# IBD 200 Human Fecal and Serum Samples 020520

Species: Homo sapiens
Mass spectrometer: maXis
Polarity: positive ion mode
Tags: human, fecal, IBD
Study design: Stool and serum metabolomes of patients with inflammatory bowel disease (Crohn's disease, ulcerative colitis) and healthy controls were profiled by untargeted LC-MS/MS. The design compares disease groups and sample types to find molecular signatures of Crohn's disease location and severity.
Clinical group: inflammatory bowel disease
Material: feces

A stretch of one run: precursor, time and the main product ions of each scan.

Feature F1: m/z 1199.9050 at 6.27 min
> 810.585 3,
> 809.582 15,
> 808.579 50,
> 807.576 100,
> 433.293 4,
> 417.289 3,
> 416.286 20,
> 415.282 76

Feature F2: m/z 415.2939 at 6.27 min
> 413.237 68,
> 396.229 22,
> 395.229 29,
> 358.283 54,
> 357.280 100,
> 301.218 12,
> 275.203 22,
> 261.186 13,
> 255.216 12,
> 247.167 18,
> 229.194 15,
> 221.152 12,
> 215.178 29,
> 213.163 11,
> 207.138 15,
> 203.179 11,
> 199.148 11,
> 195.139 19,
> 187.148 16,
> 181.120 11,
> 175.148 19,
> 173.131 12,
> 161.131 25,
> 159.119 10,
> 149.131 33,
> 147.118 33,
> 135.116 45,
> 133.099 21,
> 121.101 27,
> 109.102 25,
> 107.086 10,
> 105.070 24,
> 95.085 22,
> 93.071 17,
> 91.054 15,
> 81.070 15

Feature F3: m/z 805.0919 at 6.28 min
> 609.425 3,
> 608.922 7,
> 608.420 9,
> 433.293 5,
> 417.286 2,
> 416.285 21,
> 415.282 100,
> 357.280 3

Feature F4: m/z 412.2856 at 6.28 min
> 397.315 6,
> 395.225 4,
> 359.287 4,
> 358.283 24,
> 357.280 100,
> 340.275 4,
> 339.273 9,
> 321.257 4,
> 315.229 3,
> 275.201 5,
> 263.197 3,
> 261.189 4,
> 249.185 3,
> 247.169 7,
> 243.209 3,
> 229.196 7,
> 221.153 6,
> 217.195 3,
> 215.178 5,
> 211.149 3,
> 209.152 5,
> 203.178 3,
> 195.141 6,
> 193.123 4,
> 189.164 7,
> 181.119 5,
> 175.148 3,
> 163.148 8,
> 161.131 5,
> 149.132 4,
> 147.115 5,
> 145.101 3,
> 121.103 3,
> 109.101 3,
> 95.085 3,
> 81.070 3

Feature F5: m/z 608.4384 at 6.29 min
> 599.418 3,
> 449.256 5,
> 431.249 8,
> 421.275 3,
> 413.277 2,
> 412.774 7,
> 412.272 5,
> 403.771 4,
> 403.269 3,
> 394.265 3,
> 375.293 2,
> 359.285 4,
> 358.281 25,
> 357.280 100,
> 340.264 3,
> 339.273 5,
> 267.119 2,
> 261.178 2

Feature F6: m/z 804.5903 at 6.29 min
> 609.427 2,
> 608.922 6,
> 608.421 6,
> 433.293 5,
> 416.286 20,
> 415.282 100,
> 357.279 2

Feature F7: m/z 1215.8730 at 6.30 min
> 830.573 3,
> 829.559 17,
> 826.551 4,
> 825.547 17,
> 824.545 44,
> 823.541 100,
> 431.251 3

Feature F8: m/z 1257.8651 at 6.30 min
> 869.539 3,
> 868.541 6,
> 867.535 13,
> 866.535 17,
> 865.533 38,
> 830.554 4,
> 829.547 4,
> 807.579 2,
> 476.241 7,
> 475.241 30,
> 474.243 33,
> 473.321 3,
> 473.240 100,
> 415.279 3

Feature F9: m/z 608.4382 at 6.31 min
> 605.331 4,
> 581.404 4,
> 432.231 3,
> 431.249 8,
> 424.284 4,
> 421.231 3,
> 415.280 6,
> 412.272 7,
> 403.264 9,
> 394.256 7,
> 359.284 7,
> 358.281 30,
> 357.278 100,
> 323.150 6,
> 321.261 4,
> 307.203 3,
> 257.229 3

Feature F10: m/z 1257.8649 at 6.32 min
> 868.550 5,
> 867.537 17,
> 866.530 20,
> 865.613 6,
> 865.540 32,
> 864.519 3,
> 830.553 3,
> 829.562 2,
> 476.240 3,
> 475.329 2,
> 475.238 36,
> 474.332 5,
> 474.242 22,
> 473.317 6,
> 473.241 100,
> 471.223 3

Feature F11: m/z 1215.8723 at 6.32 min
> 830.560 4,
> 829.560 13,
> 828.522 4,
> 827.558 3,
> 826.558 4,
> 825.546 20,
> 824.544 49,
> 823.543 100,
> 821.514 11,
> 605.278 3,
> 431.254 4,
> 357.272 3

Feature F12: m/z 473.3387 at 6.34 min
> 449.261 89,
> 447.242 19,
> 437.263 100,
> 433.290 23,
> 431.241 72,
> 416.282 23,
> 415.282 47,
> 413.244 24,
> 395.225 74,
> 280.124 21,
> 227.188 20,
> 80.948 65

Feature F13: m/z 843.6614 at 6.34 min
> 841.503 5,
> 840.518 7,
> 627.389 6,
> 455.224 6,
> 453.202 5,
> 417.316 5,
> 416.323 40,
> 416.285 9,
> 415.319 100,
> 398.314 42,
> 397.310 88,
> 395.289 5,
> 379.301 4,
> 357.280 25,
> 355.170 4,
> 339.269 6,
> 215.181 4,
> 123.040 5

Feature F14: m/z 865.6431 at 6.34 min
> 829.544 3,
> 476.239 14,
> 475.331 3,
> 475.235 29,
> 474.327 29,
> 474.242 27,
> 473.323 100,
> 473.240 93,
> 471.214 9,
> 437.267 8,
> 431.250 3,
> 415.294 3,
> 182.832 3,
> 161.138 3

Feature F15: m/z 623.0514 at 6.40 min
> 558.019 33,
> 541.008 15,
> 540.007 100,
> 477.990 41,
> 475.994 24,
> 457.978 5,
> 455.987 14,
> 415.971 10,
> 413.977 10,
> 393.971 21,
> 391.975 5,
> 351.958 5,
> 333.947 5,
> 331.955 6,
> 290.928 4,
> 289.943 8,
> 269.934 4

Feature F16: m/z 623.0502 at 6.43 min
> 558.013 27,
> 541.008 10,
> 540.007 100,
> 477.988 40,
> 475.993 24,
> 457.984 5,
> 455.988 14,
> 415.972 14,
> 413.977 9,
> 393.972 19,
> 331.953 7,
> 289.942 5

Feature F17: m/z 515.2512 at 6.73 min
> 513.307 7,
> 407.189 10,
> 406.178 52,
> 394.185 5,
> 388.303 5,
> 381.212 20,
> 380.202 100,
> 364.133 8,
> 362.105 5,
> 347.130 7,
> 339.160 19,
> 338.154 52,
> 320.141 28,
> 306.126 9,
> 280.146 6,
> 251.085 5,
> 238.102 31,
> 179.064 5,
> 165.052 6,
> 123.045 6,
> 108.045 6

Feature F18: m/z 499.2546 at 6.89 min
> 407.190 17,
> 406.183 49,
> 383.257 3,
> 382.197 5,
> 381.204 35,
> 380.203 100,
> 378.178 5,
> 364.134 4,
> 347.127 5,
> 346.123 11,
> 339.155 31,
> 338.154 81,
> 337.144 5,
> 321.154 4,
> 320.145 32,
> 307.137 8,
> 306.129 11,
> 281.156 4,
> 280.147 6,
> 276.121 5,
> 264.075 4,
> 251.106 3,
> 250.111 3,
> 239.106 6,
> 238.102 26,
> 237.095 6,
> 181.084 7,
> 158.964 3,
> 137.059 3,
> 128.955 3,
> 124.050 3,
> 121.062 4,
> 120.041 4,
> 101.060 11,
> 90.976 3

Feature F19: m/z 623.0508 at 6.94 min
> 558.016 32,
> 541.010 13,
> 540.006 100,
> 478.984 4,
> 477.988 35,
> 475.994 24,
> 457.978 6,
> 455.987 19,
> 415.974 15,
> 413.976 10,
> 393.971 16,
> 353.953 4,
> 351.955 5,
> 331.954 9,
> 291.938 4,
> 290.928 4,
> 289.946 5,
> 269.937 4

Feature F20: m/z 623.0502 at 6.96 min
> 559.022 5,
> 558.016 33,
> 541.011 15,
> 540.006 100,
> 478.986 5,
> 477.989 42,
> 475.995 18,
> 457.986 6,
> 455.990 16,
> 415.974 14,
> 413.977 12,
> 393.974 16,
> 351.960 9,
> 331.950 5,
> 329.957 5,
> 291.937 4,
> 289.945 6,
> 125.989 4

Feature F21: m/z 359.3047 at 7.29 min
> 249.188 10,
> 203.182 20,
> 195.137 24,
> 189.163 16,
> 187.145 12,
> 181.122 11,
> 175.147 12,
> 173.129 11,
> 167.106 10,
> 163.148 41,
> 163.111 11,
> 161.133 15,
> 159.117 13,
> 151.111 12,
> 149.132 61,
> 147.117 28,
> 145.099 13,
> 137.093 10,
> 136.120 15,
> 135.116 92,
> 135.079 11,
> 133.101 32,
> 122.105 13,
> 121.100 100,
> 119.084 34,
> 109.101 65,
> 108.089 13,
> 107.085 84,
> 105.070 23,
> 97.100 10,
> 95.085 81,
> 93.070 64,
> 91.054 15,
> 83.085 11,
> 81.070 56,
> 79.053 28

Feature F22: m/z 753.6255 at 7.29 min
> 361.301 3,
> 360.298 27,
> 359.294 100,
> 342.286 6,
> 341.284 19,
> 323.272 7,
> 277.214 2,
> 263.201 6,
> 249.185 5,
> 245.227 4,
> 237.185 2,
> 235.168 2,
> 223.168 4,
> 217.195 2,
> 209.153 4,
> 205.195 3,
> 205.159 2,
> 203.178 3,
> 195.139 6,
> 191.179 3,
> 181.123 3,
> 177.164 5,
> 169.122 3,
> 163.148 5,
> 151.149 2,
> 151.111 2,
> 149.133 7,
> 137.133 2,
> 135.116 4,
> 95.085 3

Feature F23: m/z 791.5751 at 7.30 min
> 773.538 6,
> 756.528 4,
> 755.532 4,
> 452.275 23,
> 451.273 92,
> 435.272 6,
> 434.266 15,
> 433.262 100,
> 421.267 5,
> 417.252 6,
> 416.261 29,
> 415.254 93,
> 412.239 4,
> 400.291 4,
> 399.300 4,
> 398.190 4,
> 397.249 11,
> 359.297 14,
> 295.149 9,
> 264.177 4,
> 237.182 4,
> 193.119 5,
> 181.080 6,
> 143.065 4,
> 137.055 5,
> 123.042 6

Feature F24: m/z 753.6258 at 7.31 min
> 361.301 4,
> 360.298 25,
> 359.294 100,
> 342.287 5,
> 341.284 19,
> 324.277 3,
> 323.274 11,
> 277.216 3,
> 263.201 7,
> 249.185 7,
> 245.227 4,
> 237.185 3,
> 235.168 4,
> 231.211 2,
> 223.170 4,
> 217.194 2,
> 209.153 6,
> 205.196 3,
> 205.159 3,
> 203.180 3,
> 195.138 8,
> 191.179 3,
> 189.163 2,
> 181.123 4,
> 177.163 6,
> 169.122 4,
> 163.148 6,
> 151.147 2,
> 149.132 8,
> 137.132 3,
> 135.117 6,
> 121.100 2,
> 109.100 2,
> 95.085 3

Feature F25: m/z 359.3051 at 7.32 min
> 221.152 8,
> 217.196 12,
> 203.178 10,
> 189.165 13,
> 187.148 8,
> 181.122 10,
> 177.164 15,
> 177.128 9,
> 175.147 17,
> 173.132 12,
> 167.106 10,
> 163.147 25,
> 163.111 11,
> 161.132 18,
> 159.117 13,
> 151.111 10,
> 149.132 64,
> 147.116 27,
> 145.100 12,
> 136.119 10,
> 135.116 100,
> 133.101 31,
> 131.084 9,
> 123.116 21,
> 121.101 99,
> 119.086 24,
> 109.100 69,
> 107.085 82,
> 105.071 12,
> 95.085 86,
> 93.069 52,
> 91.054 14,
> 83.085 8,
> 81.070 57,
> 79.054 14,
> 67.054 13

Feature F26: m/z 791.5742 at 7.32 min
> 755.540 9,
> 452.278 32,
> 451.273 95,
> 435.268 17,
> 434.264 33,
> 433.259 91,
> 421.261 5,
> 419.240 5,
> 417.256 6,
> 416.250 22,
> 415.254 100,
> 413.254 6,
> 397.241 16,
> 360.293 5,
> 359.292 12,
> 358.285 6,
> 211.094 5

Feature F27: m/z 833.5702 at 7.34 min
> 793.572 4,
> 791.531 4,
> 460.245 10,
> 459.241 36,
> 458.248 40,
> 457.243 100,
> 456.286 3,
> 451.276 4,
> 441.206 4,
> 415.253 4,
> 351.175 3,
> 324.124 4,
> 307.151 3,
> 283.115 3,
> 253.103 3,
> 246.230 3,
> 179.066 3,
> 82.944 16,
> 80.947 28

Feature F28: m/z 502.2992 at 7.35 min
> 452.280 14,
> 451.272 31,
> 451.217 7,
> 434.269 21,
> 433.263 100,
> 416.257 19,
> 415.251 78,
> 398.241 13,
> 397.237 40,
> 317.210 5,
> 125.041 5,
> 124.038 6,
> 123.042 9

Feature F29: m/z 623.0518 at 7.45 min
> 559.016 4,
> 558.018 33,
> 541.009 10,
> 540.006 100,
> 478.988 6,
> 477.989 35,
> 475.992 15,
> 457.985 5,
> 455.990 15,
> 415.974 16,
> 413.975 12,
> 395.968 5,
> 393.971 24,
> 353.954 7,
> 351.961 10,
> 331.954 10,
> 269.935 5

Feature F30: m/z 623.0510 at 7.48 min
> 558.016 29,
> 541.011 14,
> 540.007 100,
> 478.991 5,
> 477.991 44,
> 475.993 23,
> 455.990 19,
> 415.973 17,
> 413.977 12,
> 393.972 18,
> 353.957 6,
> 331.952 11,
> 290.929 5,
> 289.940 7,
> 287.948 5
